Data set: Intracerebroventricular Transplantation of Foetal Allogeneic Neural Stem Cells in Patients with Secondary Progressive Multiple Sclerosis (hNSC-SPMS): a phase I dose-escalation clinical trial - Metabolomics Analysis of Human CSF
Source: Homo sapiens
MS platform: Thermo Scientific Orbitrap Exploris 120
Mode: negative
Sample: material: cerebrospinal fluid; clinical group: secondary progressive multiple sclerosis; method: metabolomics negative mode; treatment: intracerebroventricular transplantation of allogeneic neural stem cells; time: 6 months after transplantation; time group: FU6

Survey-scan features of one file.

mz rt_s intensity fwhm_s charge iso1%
215.5593 33 2.1e5 4 2 20
101.0608 33 1.0e5 20 - -
439.5634 33 9.2e4 4 - -
85.0295 34 2.7e5 1 - -
98.0248 34 2.3e5 3 - -
109.0408 34 8.1e4 7 - -
68.0142 34 1.6e5 15 - -
98.9643 34 8.5e4 1 - -
182.9602 34 7.5e4 2 - -
171.1391 34 6.7e4 8 - -
291.9449 34 6.6e4 2 - -
168.9993 34 1.5e5 3 - -
185.9550 34 1.4e5 2 - -
86.0248 34 1.2e5 22 - -
118.9421 34 1.2e5 2 - -
116.9492 34 1.1e5 1 - -
140.9649 34 9.3e4 3 - -
521.6429 34 8.5e4 4 - -
401.0508 34 8.4e4 3 - -
175.9526 34 7.0e4 2 - -
353.8989 34 7.0e4 2 - -
358.0451 34 6.8e4 3 - -
184.9548 34 1.1e6 2 1 5
290.9451 34 7.2e5 3 1 7
213.0017 34 4.2e5 3 - -
196.8853 34 3.9e5 2 - -
247.9372 34 3.3e5 3 - -
439.9638 34 2.8e5 2 - -
326.9342 34 2.2e5 3 - -
447.9589 34 1.4e5 2 - -
329.9405 34 1.3e5 3 - -
256.9395 34 9.8e4 2 - -
178.9507 34 8.3e4 2 - -
121.0295 34 7.5e4 7 - -
558.9158 34 7.0e4 2 1 36
273.0228 34 6.4e4 2 - -
435.0450 35 5.8e5 5 1 14
328.9427 35 2.3e5 2 - -
405.0287 35 2.1e5 3 - -
254.9493 35 1.6e5 3 - -
274.9722 35 1.5e5 3 - -
115.0513 35 1.3e5 5 - -
97.9595 35 1.2e5 4 - -
425.0030 35 1.1e5 4 - -
87.0452 35 1.1e5 16 - -
444.8697 35 1.0e5 2 - -
240.8959 35 9.7e4 2 - -
160.9391 35 8.2e4 2 - -
461.1463 35 8.1e4 2 - -
279.9371 35 8.0e4 2 - -
496.8815 35 7.9e4 2 - -
158.9598 35 7.9e4 2 - -
404.9286 35 6.9e4 2 - -
312.9535 35 6.8e4 3 - -
202.9496 35 1.0e6 2 1 6
344.9067 35 7.4e5 2 1 5
98.9559 35 6.6e5 4 - -
438.9665 35 6.4e5 2 - -
203.9474 35 5.2e5 3 1 8
273.0103 35 3.3e5 3 - -
345.9045 35 3.2e5 3 - -
293.9429 35 2.1e5 3 - -
310.9533 35 2.0e5 2 - -
442.8744 35 1.9e5 2 - -
440.9613 35 1.9e5 2 - -
366.8885 35 1.2e5 2 - -
244.9979 35 9.9e4 3 - -
443.8720 35 9.3e4 2 - -
247.4381 35 9.0e4 2 - -
368.8842 35 8.3e4 1 - -
330.9381 35 8.0e4 2 - -
304.9821 35 6.7e4 2 - -
241.8937 35 6.3e4 2 - -
310.9692 35 5.1e5 3 - -
406.9924 35 2.8e5 2 - -
420.9938 35 1.9e5 3 - -
536.9338 35 1.7e5 2 1 35
115.0401 35 1.3e5 21 - -
294.9404 35 1.3e5 2 - -
250.9324 35 1.2e5 2 - -
518.9610 35 8.7e4 2 - -
376.0900 35 6.7e4 2 - -
248.9784 35 3.0e5 1 - -
424.9017 35 1.1e5 2 - -
157.0871 35 1.0e5 26 - -
293.0450 36 2.6e5 5 - -
196.9232 36 2.4e5 2 - -
266.9404 36 2.1e5 2 - -
192.9583 36 2.0e5 1 - -
302.0518 36 1.7e5 4 - -
348.8145 36 1.2e5 1 - -
304.8981 36 1.2e5 1 - -
250.9756 36 1.1e5 2 - -
265.9035 36 9.1e4 2 - -
405.0161 36 8.6e4 2 - -
261.0809 36 7.9e4 4 - -
254.9816 36 7.5e5 4 - -
237.0075 36 7.5e5 4 - -
135.8948 36 5.4e5 2 - -
264.9433 36 4.9e5 3 - -
178.9051 36 4.6e5 3 - -
285.9111 36 3.1e5 3 - -
137.8919 36 2.6e5 2 - -
283.9194 36 1.8e5 3 - -
294.9935 36 1.6e5 3 - -
266.9019 36 1.0e5 1 - -
116.9725 36 8.3e4 1 - -
85.0294 36 1.0e6 3 - -
303.0835 36 4.7e5 6 - -
481.6595 36 4.0e5 5 - -
174.0409 36 3.0e5 3 - -
189.8542 36 2.2e5 1 - -
156.9158 36 1.7e5 2 - -
170.8837 36 1.5e5 3 - -
115.0765 36 1.4e5 20 - -
335.0429 36 1.4e5 1 - -
168.9142 36 1.3e5 2 - -
182.8976 36 9.9e4 2 - -
149.0096 36 8.9e4 17 - -
178.9429 36 7.1e4 1 - -
284.9122 37 1.3e6 4 - -
260.0776 37 6.3e5 5 - -
161.0456 37 5.6e5 4 - -
216.9094 37 5.5e5 4 - -
133.0143 37 4.8e5 3 - -
209.0302 37 4.6e5 3 - -
188.8564 37 3.8e5 2 - -
194.0273 37 3.8e5 3 - -
130.9986 37 3.4e5 3 - -
208.8574 37 3.3e5 2 - -
179.9030 37 3.3e5 3 - -
132.9002 37 3.2e5 2 - -
210.0286 37 3.2e5 4 - -
333.0593 37 2.9e5 3 - -
154.9986 37 2.6e5 3 - -
145.0143 37 2.6e5 2 - -
242.0670 37 2.3e5 6 - -
217.0162 37 2.0e5 3 - -
189.0042 37 1.9e5 3 - -
285.0729 37 1.8e5 6 - -
158.9392 37 1.6e5 1 - -
180.9024 37 1.5e5 3 - -
230.0670 37 1.5e5 3 - -
271.0573 37 1.4e5 5 - -
299.0934 37 1.3e5 3 - -
220.9535 37 1.1e5 2 - -
302.0993 37 1.1e5 3 - -
170.9114 37 1.0e5 1 - -
131.0350 37 8.7e4 2 - -
72.9931 37 8.7e4 1 - -
283.9140 37 1.0e6 4 - -
154.9188 37 4.5e5 3 - -
195.8109 37 2.9e5 3 - -
599.1943 37 1.9e5 5 - -
197.0222 37 1.4e5 4 - -
146.0347 37 9.3e4 4 - -
205.0353 37 5.8e5 3 - -
206.8605 37 3.5e5 3 - -
558.1676 37 2.7e5 3 - -
482.1613 37 2.2e5 5 - -
231.0987 37 2.0e5 3 - -
290.0882 37 1.9e5 2 - -
180.9005 37 1.9e5 4 - -
98.9668 37 1.8e5 3 - -
344.0753 37 1.8e5 3 - -
211.0014 37 1.5e5 3 - -
147.9589 37 1.4e5 9 - -
220.9158 37 1.4e5 3 - -
393.2777 37 1.2e5 4 - -
326.0649 37 8.2e4 3 - -
164.8379 37 1.3e6 3 - -
202.0723 37 4.2e5 3 - -
132.9368 37 3.8e5 2 - -
120.0316 37 3.2e5 124 - -
146.0459 37 2.9e5 2 - -
259.0131 37 2.3e5 3 - -
500.0898 37 1.9e5 4 - -
264.9055 37 1.9e5 4 - -
207.0145 37 1.7e5 2 - -
695.3324 37 1.6e5 2 - -
836.6735 37 1.5e5 2 - -
189.0404 37 1.4e5 2 - -
289.1155 37 1.3e5 3 - -
121.0156 37 6.4e4 2 - -
147.0299 38 1.0e6 3 - -
142.9729 38 4.1e5 3 - -
197.8080 38 4.0e5 3 - -
117.0194 38 3.1e5 4 - -
88.9880 38 3.1e5 2 - -
259.0225 38 2.4e5 4 - -
78.9591 38 2.4e5 1 - -
248.0235 38 2.1e5 3 - -
199.8050 38 1.8e5 3 - -
125.9464 38 1.6e5 2 - -
99.0088 38 1.6e5 4 - -
646.1311 38 1.6e5 4 - -
355.0880 38 1.6e5 3 - -
839.3371 38 1.6e5 2 - -
188.0564 38 1.4e5 3 - -
838.6712 38 1.4e5 1 - -
499.6563 38 1.4e5 2 - -
260.0888 38 1.3e5 2 - -
180.0596 38 1.1e5 2 - -
275.1250 38 1.0e5 3 - -
330.4815 38 1.0e5 2 - -
632.2045 38 9.5e4 2 - -
571.1116 38 5.3e5 4 - -
286.9088 38 4.8e5 4 - -
96.9698 38 4.0e5 4 - -
70.9461 38 3.3e5 3 - -
838.0051 38 3.0e5 2 - -
241.0119 38 2.4e5 3 - -
87.9726 38 2.3e5 2 - -
193.9789 38 2.2e5 2 - -
783.0055 38 2.2e5 2 - -
423.0740 38 1.9e5 4 - -
204.0335 38 1.7e5 3 - -
177.0407 38 1.4e5 3 - -
288.7784 38 1.4e5 3 - -
266.9020 38 1.2e5 1 - -
171.0064 38 1.0e6 3 - -
193.0352 38 6.5e5 3 - -
267.0722 38 5.6e5 3 - -
178.9051 38 4.1e5 1 - -
572.1120 38 3.5e5 3 - -
132.0303 38 2.4e5 3 - -
837.0093 38 2.0e5 2 - -
89.9697 38 1.7e5 3 - -
307.1148 38 1.4e5 2 - -
123.9493 38 1.0e5 2 - -
160.0616 38 1.0e5 3 - -
367.2433 38 1.0e5 1 - -
191.0558 38 1.0e6 2 - -
497.0928 38 8.1e5 4 1 37
75.0088 38 7.4e5 3 - -
296.0381 38 3.2e5 2 - -
72.9431 38 2.8e5 3 - -
695.9989 38 2.4e5 1 - -
647.1277 38 2.0e5 4 - -
172.8302 38 1.8e5 2 - -
160.8421 38 1.8e5 2 - -
254.0783 38 1.6e5 3 - -
197.9731 38 1.6e5 2 - -
103.0037 38 1.3e5 3 - -
396.1147 38 1.3e5 3 - -
409.9862 38 1.2e5 2 - -
304.9411 38 7.2e4 2 - -
248.9658 39 5.6e5 1 - -
140.9759 39 4.4e5 2 - -
573.1085 39 3.2e5 5 - -
170.8333 39 3.0e5 4 - -
645.1301 39 2.9e5 4 - -
195.9760 39 2.8e5 2 - -
170.8296 39 2.8e5 2 - -
66.0098 39 1.4e5 28 - -
148.8639 39 1.3e6 1 - -
154.9338 39 1.0e6 1 - -
262.7840 39 9.0e5 1 - -
204.8254 39 8.9e5 1 - -
365.2464 39 3.1e5 4 - -
250.9630 39 2.0e5 3 - -
184.9442 39 5.1e5 1 - -
390.7093 40 1.2e6 1 - -
332.7508 40 1.0e6 1 - -
450.6649 40 6.0e5 1 - -
508.6235 40 1.0e6 1 - -
855.3769 40 6.6e5 1 - -
156.8778 40 6.3e5 1 - -
262.9762 40 6.1e5 1 - -
192.9885 40 5.9e5 1 - -
732.4702 40 5.6e5 1 - -
110.8990 40 4.4e5 1 - -
260.9791 40 8.1e5 1 - -
232.9834 40 5.8e5 1 - -
124.9914 40 4.7e5 2 - -
108.9020 40 4.5e5 1 - -
205.0175 40 8.9e5 1 - -
78.9189 40 6.0e5 9 - -
176.0096 40 4.5e5 1 - -
350.9630 41 1.0e6 1 - -
666.9496 41 8.7e5 1 - -
128.0353 41 6.9e5 2 - -
219.0455 41 6.6e5 1 - -
74.9619 41 3.1e5 1 - -
508.9859 41 2.1e5 2 - -
391.0711 41 1.4e6 1 - -
112.9857 41 1.2e6 3 - -
309.0681 41 1.0e6 2 - -
320.9711 41 9.4e5 1 - -
213.0493 41 9.4e5 1 - -
200.0541 41 7.9e5 1 - -
358.9954 41 7.8e5 2 - -
714.9552 41 7.4e5 1 - -
701.0227 41 7.2e5 1 - -
473.0741 41 7.0e5 1 - -
632.9525 41 6.9e5 1 - -
349.0491 41 6.1e5 1 - -
187.0379 41 6.1e5 1 - -
797.0410 41 5.4e5 1 - -
431.0523 41 5.0e5 1 - -
125.0245 41 4.8e5 1 - -
716.0419 41 4.6e5 1 - -
459.0585 41 3.6e5 1 - -
170.0435 41 3.4e5 1 - -
649.0093 41 3.2e5 1 - -
74.0248 41 2.8e5 6 - -
388.9846 41 2.1e5 1 - -
177.0405 41 1.3e6 1 - -
325.1253 41 1.3e6 1 - -
88.0404 41 1.3e6 1 - -
130.0622 41 1.1e6 1 - -
738.9998 41 9.7e5 1 1 17
235.0200 41 9.3e5 1 - -
118.0510 41 8.1e5 2 - -
211.0823 41 6.5e5 1 - -
343.0622 41 6.5e5 1 - -
298.1143 41 6.3e5 1 - -
821.0026 41 5.1e5 1 - -
294.0685 41 5.0e5 1 - -
724.9837 41 4.8e5 3 - -
159.0299 41 4.8e5 1 - -
73.0295 41 4.0e5 3 - -
658.0001 41 3.5e5 8 - -
903.0065 41 3.0e5 3 - -
197.0672 41 2.9e5 2 - -
98.0248 41 2.6e5 6 - -
183.0275 41 2.5e5 2 - -
731.0337 41 2.0e5 2 - -
154.0622 41 1.3e6 1 - -
197.0317 41 1.2e6 1 - -
121.0506 41 1.0e6 1 - -
642.9812 41 7.3e5 2 - -
249.0469 41 4.2e5 3 - -
413.0530 41 3.9e5 2 - -
317.0232 41 3.9e5 1 - -
577.0097 41 3.3e5 3 - -
331.0501 41 3.2e5 2 - -
695.0374 41 2.2e5 1 - -
661.0419 41 1.9e5 1 - -
327.0051 41 1.5e5 1 - -
83.0251 42 3.7e5 1 - -
245.0019 42 1.9e5 2 - -
165.0768 42 1.3e6 1 - -
480.9913 42 2.0e5 2 - -
337.0154 42 1.3e6 1 - -
353.0725 42 1.1e6 1 - -
197.0431 42 1.0e6 1 - -
362.0809 42 9.8e5 1 - -
296.1351 42 9.7e5 1 - -
280.0779 42 9.1e5 1 - -
194.9906 42 7.9e5 1 - -
83.0139 42 7.7e5 1 - -
184.0591 42 7.3e5 1 - -
267.1086 42 6.0e5 1 - -
444.0841 42 5.5e5 1 - -
245.0779 42 5.1e5 2 - -
157.0870 42 4.9e5 1 - -
221.0666 42 3.3e5 2 - -
398.9877 42 3.1e5 4 - -
171.1027 42 2.6e5 2 - -
628.9656 42 2.5e5 3 - -
546.9622 42 2.1e5 5 - -
635.0148 42 1.6e5 2 - -
467.0112 43 6.1e5 4 - -
370.9923 43 3.9e5 2 - -
572.9757 43 2.9e5 5 - -
464.9593 43 2.2e5 7 - -
443.0136 43 1.9e5 2 - -
248.9968 43 1.4e6 6 - -
164.0717 43 1.2e6 2 - -
591.0250 43 1.0e6 8 - -
246.0747 43 5.3e5 2 - -
288.9895 43 3.0e5 4 - -
525.0166 43 2.5e5 4 - -
764.9765 43 2.3e5 4 - -
672.9916 43 1.9e5 4 - -
754.9947 43 1.7e5 3 - -
710.9685 43 1.5e5 2 - -
696.9890 43 1.1e6 8 - -
478.9748 43 1.1e6 8 - -
560.9779 43 1.1e6 9 - -
802.9534 43 8.9e5 7 - -
314.9687 43 8.5e5 8 - -
518.9674 43 8.0e5 8 - -
495.0061 43 8.0e5 8 - -
558.9611 43 7.8e5 6 - -
164.9781 43 5.8e5 10 - -
570.9417 43 4.1e5 5 - -
538.9648 43 4.1e5 7 - -
567.0273 43 3.6e5 6 - -
221.0019 43 3.5e5 4 - -
408.9693 43 3.3e5 3 - -
658.9760 43 3.2e5 1 - -
664.9254 43 3.2e5 6 - -
553.0118 43 2.5e5 4 - -
788.9370 43 2.4e5 7 - -
597.9461 43 2.2e5 4 - -
649.0302 43 2.0e5 4 - -
667.9688 43 1.9e5 2 - -
712.9841 43 1.9e5 4 - -
